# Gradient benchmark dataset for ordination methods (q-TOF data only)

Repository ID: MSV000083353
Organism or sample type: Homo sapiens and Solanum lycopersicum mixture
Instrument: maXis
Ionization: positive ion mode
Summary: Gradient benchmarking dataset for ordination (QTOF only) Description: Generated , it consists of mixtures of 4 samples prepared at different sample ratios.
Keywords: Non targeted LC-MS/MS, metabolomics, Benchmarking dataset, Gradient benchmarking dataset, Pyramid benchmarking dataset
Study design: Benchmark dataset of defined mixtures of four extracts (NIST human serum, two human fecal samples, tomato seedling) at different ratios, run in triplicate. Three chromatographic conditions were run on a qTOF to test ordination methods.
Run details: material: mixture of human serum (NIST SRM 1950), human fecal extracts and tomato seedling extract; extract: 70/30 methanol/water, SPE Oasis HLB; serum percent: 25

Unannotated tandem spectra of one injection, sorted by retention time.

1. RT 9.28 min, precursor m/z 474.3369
132.0438	36
134.0596	89
153.0408	59
160.0389	96
178.0496	589
179.0530	59
196.0603	999
197.0635	104

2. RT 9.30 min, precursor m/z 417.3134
81.0687	47
95.0823	43
119.0846	50
123.1157	64
137.0585	999
137.0941	89
139.0623	52
151.0751	60
157.1021	66
158.9805	47
161.1344	52
163.0753	76
165.0901	679
166.0946	83
177.0903	210
178.0926	80
187.1524	44
415.3279	43

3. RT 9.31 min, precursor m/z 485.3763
187.0738	60
316.2980	74
317.1980	46
321.2760	999
322.2779	296
483.3399	37

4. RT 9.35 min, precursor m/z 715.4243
95.0887	64
99.0445	89
103.0356	67
107.0852	110
159.1195	94
161.1320	62
203.0471	78
243.0866	152
247.1295	139
307.2266	122
333.2357	77
465.2093	522
466.2076	183
471.2765	63
491.2611	999
492.2668	373
553.3618	86
622.0390	88

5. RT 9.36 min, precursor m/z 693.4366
107.0837	122
121.0994	126
133.1011	98
135.1176	159
145.1011	104
147.1143	215
161.1322	109
171.1174	108
189.1279	126
207.1371	359
215.1802	147
281.1745	501
307.2260	999
308.2309	209
413.1777	115
513.3583	679
514.3567	309
691.4040	246

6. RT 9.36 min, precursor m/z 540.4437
95.0869	38
102.0892	47
123.1155	162
241.1432	40
256.2616	114
283.2631	528
284.2641	135
300.2888	78
311.2948	72
340.3206	999
341.3217	293
342.1133	32
342.3213	31
355.0737	35
366.3314	55

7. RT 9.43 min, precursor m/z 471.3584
104.0468	58
107.0873	70
151.0746	195
173.0593	171
191.0921	75
196.0658	78
206.1585	63
212.9495	61
213.0900	172
225.0349	75
239.0562	57
243.0534	67
310.1904	84
321.2755	999
322.2793	98
452.2988	68
469.3052	109
469.3528	86

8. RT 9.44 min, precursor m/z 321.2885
87.0425	135
91.0522	389
93.0700	475
95.0466	190
95.0836	999
105.0669	467
107.0852	432
109.1011	334
113.0588	416
119.0860	232
121.1003	280
123.1158	242
131.0831	487
133.1002	301
135.1144	186
149.1333	138
159.1181	158
161.1324	155

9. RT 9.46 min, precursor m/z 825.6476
376.3167	305
377.2599	64
377.3214	80
469.3177	40
470.3365	97
471.3435	999
472.3461	346
473.3458	48

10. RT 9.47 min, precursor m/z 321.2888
81.0684	234
87.0434	154
91.0531	548
93.0684	553
95.0490	194
95.0841	999
105.0694	634
107.0853	442
109.1000	514
113.0590	294
117.0675	205
119.0843	449
121.0999	359
131.0843	255
133.0999	390
135.1160	238
145.1000	268
147.1160	204

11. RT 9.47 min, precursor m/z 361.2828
98.9753	999
100.9778	90
101.0612	110
116.9838	233
124.1157	151
135.0003	91
149.1258	141
153.0034	116
198.1272	162
277.0977	102
335.2244	128
336.2327	156

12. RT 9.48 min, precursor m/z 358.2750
95.0865	159
98.9741	999
107.0847	127
109.0985	168
116.9845	469
119.0821	95
121.1010	168
133.0998	153
134.9939	386
135.1174	192
149.1346	110
153.0098	93
159.1152	173
168.1164	89
189.1195	544
198.1280	336
321.2752	224
335.2299	195

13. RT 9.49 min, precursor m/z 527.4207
95.0838	42
98.9744	283
109.0990	87
116.9855	108
134.9944	81
135.1185	33
189.1217	902
198.1261	999
207.1317	77
210.1364	35
321.2755	81
335.2259	155
336.2262	33
358.2614	471
358.7648	141
359.2627	74
377.2363	469
378.2399	131

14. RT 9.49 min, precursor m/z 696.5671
189.1211	133
198.1271	244
358.2627	655
358.7646	284
359.2653	93
361.2704	999
362.2739	75
377.2356	71

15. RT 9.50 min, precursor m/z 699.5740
189.1208	38
198.1264	67
358.2619	173
358.7634	102
359.2653	35
361.2699	999
362.2732	224

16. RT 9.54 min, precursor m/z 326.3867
159.0854	75
186.2211	999
187.2251	91
224.9754	75
228.8906	103
231.9028	74
246.9032	74

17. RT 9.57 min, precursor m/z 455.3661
119.0869	215
121.1000	185
135.1163	192
147.1147	114
149.1294	140
161.1333	165
163.1474	287
173.1062	613
177.1630	147
187.1465	492
189.1623	117
191.1783	418
201.1627	999
203.1769	227
215.1770	173
247.1690	217
409.3400	190
411.3592	121

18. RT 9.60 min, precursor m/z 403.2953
115.9637	77
116.9676	40
117.9588	59
123.0796	49
133.9715	83
135.9697	56
150.0661	102
151.0742	999
152.0797	111
177.0894	88
188.1028	52
191.1056	264
205.1264	60
228.1366	83
247.9280	53
373.1868	85
373.9583	59
387.2881	49

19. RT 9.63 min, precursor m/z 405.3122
123.0785	47
151.0743	999
152.0785	115
177.0899	36
191.1057	170
205.1233	41

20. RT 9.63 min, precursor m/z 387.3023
95.0840	121
109.0954	56
145.1008	90
151.0742	319
152.0739	79
155.0863	49
156.9799	53
161.0812	49
163.0802	58
175.1100	311
176.1130	56
177.0910	411
187.1106	75
189.1388	58
191.1062	999
192.1070	174
205.1233	291
225.0405	59

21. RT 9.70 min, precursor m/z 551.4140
123.1149	53
131.0002	176
135.1172	55
149.0119	291
149.1309	87
167.0223	153
175.1528	45
197.1194	215
243.1435	45
263.2321	111
319.1957	270
337.2057	999
337.2739	84
338.2063	196
355.2171	81
374.2553	199
374.7547	80
393.2301	109

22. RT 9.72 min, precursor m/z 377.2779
95.0839	144
105.0668	99
109.1012	135
130.9999	211
135.1224	96
149.0117	235
153.0426	97
166.9897	81
167.0219	129
293.1752	71
319.1966	138
320.1983	136
337.2049	999
338.2031	365
339.2121	206
341.1898	100
355.2111	169
357.2159	98

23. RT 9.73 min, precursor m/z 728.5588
167.0226	41
197.1184	65
319.1946	32
337.2036	150
337.2706	42
374.2568	205
374.7567	100
375.2517	75
377.2655	999
378.2693	81
393.2310	41

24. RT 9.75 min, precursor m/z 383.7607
95.0867	999
109.1005	449
149.0101	379
150.9647	393
159.0904	509
160.1063	476
173.1098	615
187.1015	389
193.0386	379
195.0426	384
215.1630	389
221.0152	398
229.1668	421
266.2820	481
285.2310	551
335.1731	634
341.1764	509
381.3158	444

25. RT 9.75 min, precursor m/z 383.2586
109.0987	649
117.0723	410
119.0842	330
121.1039	557
123.1194	362
129.0505	406
131.0869	370
133.0973	422
135.1163	446
145.1112	358
159.1163	394
160.1011	709
173.1104	999
174.1145	557
174.9886	434
247.2410	326
271.0459	350
335.1756	394

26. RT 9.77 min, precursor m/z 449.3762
123.0768	92
135.0800	77
136.9249	43
151.0743	999
152.0789	100
159.0805	45
164.0826	55
165.0909	267
166.0943	48
177.0913	510
178.0973	77
189.0888	119
189.1268	44
191.1057	587
192.1083	122
203.1032	64
205.1205	300
221.1182	39

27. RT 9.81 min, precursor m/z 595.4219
317.1780	999
318.1828	170
335.1887	914
336.1932	149
358.2045	55

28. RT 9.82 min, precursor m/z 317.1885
91.0513	284
95.0852	999
97.0977	297
109.0994	958
110.9757	258
123.1194	346
146.9950	487
165.0014	310
197.0821	302
203.0582	294
245.1062	596
257.1029	398
271.1313	685
279.1220	325
279.1971	278
283.1176	252
297.1493	521
297.2105	638

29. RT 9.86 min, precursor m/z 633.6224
81.0664	94
95.0848	999
97.0994	380
109.0997	812
110.1028	106
111.1159	395
123.1159	580
137.1314	454
151.1477	321
207.2069	122
263.2718	454
264.2786	111
281.2805	375
282.2904	85
299.2961	250
300.3025	112
317.1726	194
335.1898	167

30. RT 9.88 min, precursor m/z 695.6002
335.2572	46
339.2868	784
340.2897	139
344.2298	30
375.2485	274
376.2530	279
377.2578	185
379.2195	31
379.2801	999
380.2868	151
381.2938	41

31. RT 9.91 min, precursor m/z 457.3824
95.0853	97
107.0841	84
109.1008	64
119.0853	110
121.0989	126
133.1018	111
135.1148	97
163.1451	138
177.1618	71
189.1643	258
190.1644	97
191.1790	653
192.1811	64
203.1789	999
204.1808	159
205.1917	68
217.1960	62
249.1826	133

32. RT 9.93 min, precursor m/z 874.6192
126.0217	43
201.1692	35
208.0652	39
339.2731	80
357.2745	102
464.2827	999
465.2860	272
466.2817	83

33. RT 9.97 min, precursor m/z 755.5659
374.3029	376
375.2497	999
375.3060	68
376.2531	261
401.2564	46
403.2811	528
404.2818	143

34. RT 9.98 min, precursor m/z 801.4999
145.1129	205
159.1144	203
184.0725	229
267.1603	274
333.2029	659
335.1894	194
335.2568	250
403.2839	359
419.2289	205
420.3104	189
431.2416	184
491.2532	999
492.2263	205
492.2657	730
519.3071	236
538.2015	187
551.2751	408
609.3361	187

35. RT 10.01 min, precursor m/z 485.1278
105.0711	226
123.1063	237
151.1836	226
171.0584	248
223.0670	315
225.0449	745
226.0458	999
227.0406	695
228.0389	248
288.0113	357
295.9068	243
299.0627	558
300.0566	232
301.0577	530
302.0606	527
303.0595	273
321.2809	318
357.0703	455

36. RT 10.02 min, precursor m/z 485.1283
187.0333	296
207.0294	236
223.0621	600
224.0611	449
225.0422	999
226.0587	274
227.0387	748
228.0503	304
268.9876	231
287.0056	352
288.1630	261
299.0686	286
300.0617	730
301.0622	700
302.0629	454
356.3320	339
423.2786	341
483.3504	254

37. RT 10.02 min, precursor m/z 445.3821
137.0949	60
165.0902	999
166.0930	112
177.0900	54
189.0898	46
203.1065	188

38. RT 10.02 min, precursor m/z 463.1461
165.0907	90
167.0548	66
203.1057	118
207.0312	66
223.0626	424
224.0641	82
225.0423	999
226.0425	178
227.0349	71
281.0504	135
283.0314	89
285.0110	127
286.0113	35
299.0605	958
300.0620	216
301.0595	111
303.0164	36
355.0707	58

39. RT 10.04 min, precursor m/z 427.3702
123.0765	49
135.1180	51
149.0976	76
151.0746	190
165.0910	938
166.0945	172
173.0985	57
177.0926	89
189.0695	41
189.0919	393
189.1247	54
191.1065	46
203.1070	999
204.1083	131
205.1171	60
217.1225	84
231.1404	63
232.1478	78

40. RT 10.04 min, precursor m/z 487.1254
114.0885	38
321.2742	39
484.3651	31
485.1082	466
485.3607	999

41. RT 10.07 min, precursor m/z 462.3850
109.1010	129
149.0959	226
164.0818	141
165.0895	874
166.0965	210
191.1073	152
203.1053	612
205.1238	153
207.0374	111
223.0650	343
225.0427	905
226.0451	102
227.0302	126
229.1207	171
283.0307	190
299.0612	999
300.0622	179
357.2098	153

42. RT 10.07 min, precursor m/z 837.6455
275.2438	31
375.2485	148
376.2612	57
483.3276	32
484.3544	242
485.3575	999
486.3623	289
487.2995	57
487.3627	111
622.0150	45

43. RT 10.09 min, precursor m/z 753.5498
125.0177	51
375.2487	999
376.2557	182
377.2543	41
401.2642	982
402.2672	232
403.2746	94

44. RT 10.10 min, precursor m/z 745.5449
333.2393	32
375.2487	999
376.2526	220
393.2599	870
394.2630	205
395.2628	34

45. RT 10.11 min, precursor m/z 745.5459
125.0187	37
333.2406	33
375.2495	999
376.2532	235
393.2604	856
394.2633	204

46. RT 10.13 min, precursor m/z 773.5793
393.2603	999
394.2613	181
395.2658	38
401.2747	68
403.2792	635
404.2843	194

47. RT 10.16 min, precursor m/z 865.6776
227.1017	38
321.2763	59
403.2802	258
404.2841	89
483.3363	126
484.3517	341
485.3592	999
486.3622	250
487.3614	45

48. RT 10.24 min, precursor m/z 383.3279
91.0529	372
93.0686	322
95.0853	999
105.0681	317
107.0849	621
109.1009	338
119.0846	332
121.1003	657
123.1164	157
133.1013	272
135.1163	639
147.1161	257
161.1302	250
175.1464	236
189.1632	149
205.1991	145
207.1722	147
381.3304	121

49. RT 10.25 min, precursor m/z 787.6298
401.2655	165
402.2696	172
403.2744	59
405.2974	999
406.3000	262
407.3002	42
433.2917	34

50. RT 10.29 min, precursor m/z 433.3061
112.9968	426
133.1016	356
151.0777	662
169.0244	759
180.9887	352
215.0399	360
221.1226	434
223.0079	608
250.0841	314
292.1669	298
311.1954	863
329.1908	999

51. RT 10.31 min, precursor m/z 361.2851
91.0529	199
93.0687	99
95.0477	999
95.0846	117
96.0520	151
105.0700	92
107.0483	249
117.0695	89
121.0634	134
121.0998	124
128.0630	75
131.0819	123
133.0980	195
135.0799	83
135.1150	94
145.1011	174
147.1161	105
171.1144	117

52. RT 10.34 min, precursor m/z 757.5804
379.2821	191
380.2822	47
401.2648	999
402.2257	34
402.2673	234

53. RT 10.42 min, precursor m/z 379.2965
91.0535	103
93.0681	97
95.0478	506
95.0841	110
105.0686	124
107.0479	74
107.0842	111
109.0999	65
113.0584	999
119.0841	96
121.1004	143
131.0849	82
133.0996	97
135.1162	144
136.0386	67
145.0996	88
147.1160	68
219.2093	68

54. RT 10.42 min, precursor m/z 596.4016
95.0477	238
113.0577	405
121.1003	168
173.0097	178
183.0295	263
187.0235	208
199.0228	182
221.0475	160
235.0636	209
301.2517	999
302.2552	279
319.2614	172
333.1719	719
334.1782	238
335.1684	335
337.0956	181
373.1825	437
435.2034	464

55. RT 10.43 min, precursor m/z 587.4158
113.0584	292
177.0027	64
188.1107	73
209.1190	789
218.1247	999
219.0185	146
227.1288	63
301.2525	71
333.2072	170
357.2097	235
375.2182	891
376.2213	165
398.2584	220
398.7586	94
399.2196	251
400.2242	75
417.2322	253
418.2308	74

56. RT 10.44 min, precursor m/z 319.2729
91.0536	118
93.0676	74
95.0485	374
95.0841	126
105.0684	129
107.0833	64
113.0587	999
117.0698	80
119.0844	62
121.1019	59
131.0844	126
133.0992	59
139.0730	40
145.1007	54
147.1157	68
153.0921	69
159.1148	87
161.1295	50

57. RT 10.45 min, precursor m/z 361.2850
81.0708	97
91.0536	152
93.0704	137
95.0481	999
95.0844	122
105.0662	97
107.0485	325
107.0849	134
109.0993	114
117.0664	102
119.0815	168
121.1003	182
131.0844	233
135.0775	130
135.1160	122
143.0832	124
145.1019	147
268.3028	102

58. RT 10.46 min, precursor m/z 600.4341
121.0994	305
133.1003	320
145.1006	450
157.0994	535
165.0905	677
167.1050	287
171.1165	352
173.1308	281
185.1341	337
197.1308	375
203.1428	458
211.1474	303
221.1518	999
233.1538	333
255.1728	299
303.1928	420
352.2364	532
365.2439	257

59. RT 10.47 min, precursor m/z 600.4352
131.0827	307
145.0989	448
157.1010	640
159.1164	420
163.1113	298
165.0907	762
167.1055	324
171.1168	438
173.1332	358
185.1330	361
197.1322	323
203.1410	440
209.1307	404
211.1467	331
221.1528	999
233.1535	385
303.1962	366
352.2396	492

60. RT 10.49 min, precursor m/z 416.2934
93.0696	150
95.0857	128
109.1008	151
136.0381	999
147.1194	99
151.0742	202
152.0351	519
154.0469	148
165.0909	98
180.0302	203
218.0779	151
222.0781	205
232.0976	337
236.0909	255
246.1138	192
250.1102	156
313.2029	219
331.2148	208
